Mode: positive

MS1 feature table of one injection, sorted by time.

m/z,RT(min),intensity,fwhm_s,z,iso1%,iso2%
970.202,4.27,3.4e1,3,-,-,-
231.046,4.28,6.6e1,4,-,-,-
127.039,4.28,6.0e1,3,-,-,-
417.067,4.28,6.0e1,3,1,27,-
376.043,4.28,4.4e1,5,-,-,-
127.037,4.29,4.6e1,5,-,-,-
449.100,4.30,9.4e1,4,-,-,-
186.956,4.30,7.5e1,28,-,-,-
625.172,4.32,4.2e1,4,-,-,-
235.619,4.34,1.2e2,2,-,-,-
237.188,4.35,9.4e1,5,-,-,-
741.219,4.35,8.2e1,4,1,33,-
710.216,4.35,3.7e1,7,1,38,-
520.329,4.37,4.9e1,3,-,-,-
565.146,4.38,3.6e1,3,-,-,-
102.011,4.39,4.5e1,10,-,-,-
110.017,4.39,3.5e1,30,-,-,-
443.287,4.40,6.5e1,4,-,-,-
205.039,4.46,7.1e1,4,-,-,-
452.028,4.46,6.5e1,4,-,-,-
441.182,4.46,4.3e1,3,-,-,-
402.115,4.46,3.6e1,2,-,-,-
535.991,4.46,3.4e1,3,-,-,-
130.064,4.47,1.2e2,3,1,11,-
206.048,4.47,6.1e1,3,-,-,-
453.031,4.47,3.2e1,4,-,-,-
412.213,4.48,3.4e1,3,-,-,-
512.199,4.49,4.4e1,4,-,-,-
462.132,4.51,5.3e1,3,-,-,-
441.114,4.55,7.3e1,4,1,22,-
165.125,4.55,6.3e1,3,-,-,-
826.302,4.55,5.2e1,3,-,-,-
189.124,4.55,4.9e1,4,-,-,-
440.105,4.56,1.3e2,3,-,-,-
211.132,4.56,5.2e1,5,-,-,-
225.144,4.57,1.0e2,4,-,-,-
787.202,4.57,6.2e1,4,1,46,-
492.144,4.58,1.3e2,3,-,-,-
674.111,4.60,1.5e2,5,1,46,35
1211.247,4.60,1.4e2,3,1,53,-
287.053,4.60,8.8e1,4,1,20,-
1158.333,4.60,6.9e1,4,-,-,-
530.060,4.60,4.7e1,3,-,-,-
1789.425,4.60,4.6e1,3,-,-,-
918.116,4.60,4.1e1,4,-,-,-
1790.405,4.60,3.9e1,3,-,-,-
1064.190,4.61,1.1e2,3,1,90,-
287.050,4.61,1.0e2,5,1,18,-
569.082,4.61,7.9e1,5,1,27,-
1181.296,4.61,7.1e1,3,-,-,-
601.145,4.61,6.5e1,4,-,-,-
603.121,4.61,5.5e1,2,-,-,-
919.136,4.62,5.2e1,3,-,-,-
725.226,4.62,5.0e1,4,-,-,-
1035.228,4.62,3.8e1,4,-,-,-
678.102,4.62,3.3e1,4,-,-,-
635.266,4.63,6.5e1,5,1,45,-
503.185,4.65,1.2e2,5,1,37,-
206.080,4.65,6.9e1,4,-,-,-
311.122,4.65,3.8e1,4,-,-,-
341.138,4.66,4.1e1,3,-,-,-
538.222,4.66,3.6e1,4,-,-,-
102.014,4.68,4.7e1,27,-,-,-
219.098,4.68,4.7e1,3,-,-,-
154.990,4.69,3.5e1,5,-,-,-
512.202,4.72,6.1e1,4,-,-,-
186.956,4.73,8.2e1,16,-,-,-
457.105,4.79,1.0e2,3,1,24,-
450.192,4.79,7.1e1,4,-,-,-
155.070,4.79,6.0e1,5,-,-,-
155.067,4.79,6.2e1,5,-,-,-
473.071,4.79,5.7e1,2,-,-,-
123.042,4.79,3.7e1,3,-,-,-
188.109,4.80,1.1e2,4,-,-,-
472.061,4.80,8.0e1,3,-,-,-
787.204,4.81,1.6e2,5,-,-,-
462.143,4.81,5.1e1,5,-,-,-
788.212,4.84,5.2e1,3,-,-,-
113.963,4.85,1.5e2,373,-,-,-
498.154,4.87,4.9e1,3,-,-,-
527.169,4.88,1.5e2,5,1,28,-
706.125,4.89,8.2e1,8,-,-,-
412.004,4.89,7.7e1,4,-,-,-
704.139,4.89,6.5e1,5,-,-,-
665.125,4.89,4.3e1,4,-,-,-
335.059,4.89,4.2e1,4,-,-,-
589.109,4.89,3.9e1,4,-,-,-
436.025,4.90,1.2e2,6,-,-,-
365.040,4.90,1.2e2,11,-,-,-
700.153,4.90,8.7e1,3,-,-,-
1414.232,4.90,8.6e1,3,-,-,-
513.082,4.90,8.4e1,7,-,-,-
681.155,4.90,8.2e1,4,1,50,-
413.011,4.90,7.4e1,5,1,32,-
355.067,4.90,7.0e1,5,-,-,-
351.011,4.90,7.0e1,5,-,-,-
680.153,4.90,6.9e1,4,-,-,-
327.068,4.90,6.2e1,2,-,-,-
1143.213,4.90,5.7e1,3,-,-,-
1038.262,4.90,5.1e1,3,-,-,-
369.096,4.90,4.8e1,5,-,-,-
331.109,4.90,4.3e1,3,-,-,-
517.130,4.90,1.2e2,5,-,-,-
633.106,4.90,1.0e2,4,1,37,-
209.069,4.90,9.2e1,4,-,-,-
393.052,4.90,6.9e1,3,-,-,-
987.192,4.90,6.9e1,3,-,-,-
738.078,4.90,5.7e1,5,-,-,-
355.061,4.90,5.6e1,5,-,-,-
503.110,4.90,5.0e1,3,-,-,-
1060.156,4.90,4.9e1,4,-,-,-
650.120,4.90,4.4e1,3,-,-,-
1419.247,4.90,3.9e1,3,-,-,-
176.044,4.90,3.7e1,5,-,-,-
664.120,4.90,3.5e1,4,-,-,-
366.026,4.90,3.3e1,4,-,-,-
395.004,4.91,1.3e2,4,-,-,-
719.100,4.91,1.2e2,4,1,46,-
363.065,4.91,1.2e2,6,-,-,-
679.138,4.91,1.1e2,5,-,-,-
339.066,4.91,1.1e2,5,-,-,-
619.069,4.91,8.2e1,5,-,-,-
351.004,4.91,6.8e1,5,-,-,-
1058.129,4.91,3.6e1,4,-,-,-
600.054,4.91,3.4e1,2,-,-,-
350.004,4.92,1.4e2,6,-,-,-
229.973,4.92,7.2e1,6,-,-,-
436.175,4.92,6.4e1,4,-,-,-
739.081,4.92,5.8e1,6,-,-,-
251.182,4.92,4.5e1,7,-,-,-
231.976,4.93,3.3e1,3,-,-,-
801.216,4.96,1.2e2,5,1,45,-
561.157,4.96,3.6e1,6,-,-,-
339.069,4.97,8.8e1,6,-,-,-
703.128,4.97,6.4e1,4,-,-,-
372.121,4.97,5.5e1,4,-,-,-
379.036,4.98,1.1e2,9,-,-,-
397.005,4.98,5.8e1,7,-,-,-
372.128,4.98,5.4e1,4,-,-,-
733.076,4.98,3.5e1,6,-,-,-
649.120,4.99,6.0e1,5,-,-,-
342.083,4.99,3.7e1,4,-,-,-
365.045,5.00,1.2e2,4,-,-,-
176.069,5.02,4.5e1,4,-,-,-
341.132,5.06,4.9e1,5,-,-,-
182.188,5.07,7.8e1,7,-,-,-
559.189,5.11,3.9e1,5,-,-,-
111.981,5.11,3.3e1,9,-,-,-
128.950,5.12,7.7e1,10,-,-,-
559.201,5.13,3.5e1,4,-,-,-
111.018,5.15,7.2e1,16,-,-,-
154.987,5.15,5.0e1,18,-,-,-
714.198,5.20,5.6e1,5,1,36,-
224.094,5.20,3.5e1,4,-,-,-
518.023,5.21,1.1e2,6,-,-,-
238.090,5.21,7.9e1,6,-,-,-
400.142,5.21,7.5e1,4,-,-,-
408.101,5.21,5.6e1,5,-,-,-
520.018,5.21,4.9e1,5,-,-,-
188.108,5.22,9.9e1,5,-,-,-
124.112,5.23,7.9e1,5,-,-,-
204.084,5.23,5.0e1,5,-,-,-
420.055,5.23,4.2e1,5,1,37,-
492.225,5.25,4.9e1,4,-,-,-
141.956,5.27,7.1e1,5,-,-,-
112.015,5.32,3.6e1,15,-,-,-
143.038,5.36,3.4e1,26,-,-,-
702.238,5.39,4.3e1,4,-,-,-
141.958,5.40,8.6e1,34,-,-,-
465.091,5.41,1.3e2,6,1,32,-
592.176,5.43,5.1e1,3,-,-,-
207.065,5.43,4.6e1,7,-,-,-
502.162,5.43,3.4e1,7,-,-,-
111.981,5.45,3.9e1,19,-,-,-
154.987,5.46,4.7e1,13,-,-,-
186.955,5.56,8.4e1,53,-,-,-
111.982,5.57,4.6e1,5,-,-,-
154.989,5.60,6.1e1,21,-,-,-
102.012,5.61,5.8e1,46,-,-,-
115.965,5.63,3.5e1,18,-,-,-
203.129,5.70,6.4e1,6,-,-,-
665.273,5.71,5.5e1,7,1,57,-
592.169,5.72,6.9e1,7,1,47,-
646.096,5.72,3.9e1,7,-,-,-
207.152,5.72,3.5e1,6,-,-,-
559.182,5.72,3.2e1,6,-,-,-
207.064,5.73,6.6e1,8,-,-,-
457.203,5.73,4.9e1,7,-,-,-
351.103,5.73,4.9e1,7,-,-,-
575.173,5.73,4.8e1,3,-,-,-
617.132,5.74,3.7e1,3,-,-,-
309.223,5.75,5.6e1,8,-,-,-
209.153,5.75,3.4e1,4,-,-,-
809.321,5.78,4.3e1,4,-,-,-
559.194,5.78,3.5e1,9,-,-,-
111.981,5.80,3.9e1,11,-,-,-
809.311,5.82,3.6e1,2,-,-,-
112.015,5.84,4.1e1,35,-,-,-
102.016,5.85,5.0e1,5,-,-,-
111.986,5.85,4.0e1,13,-,-,-
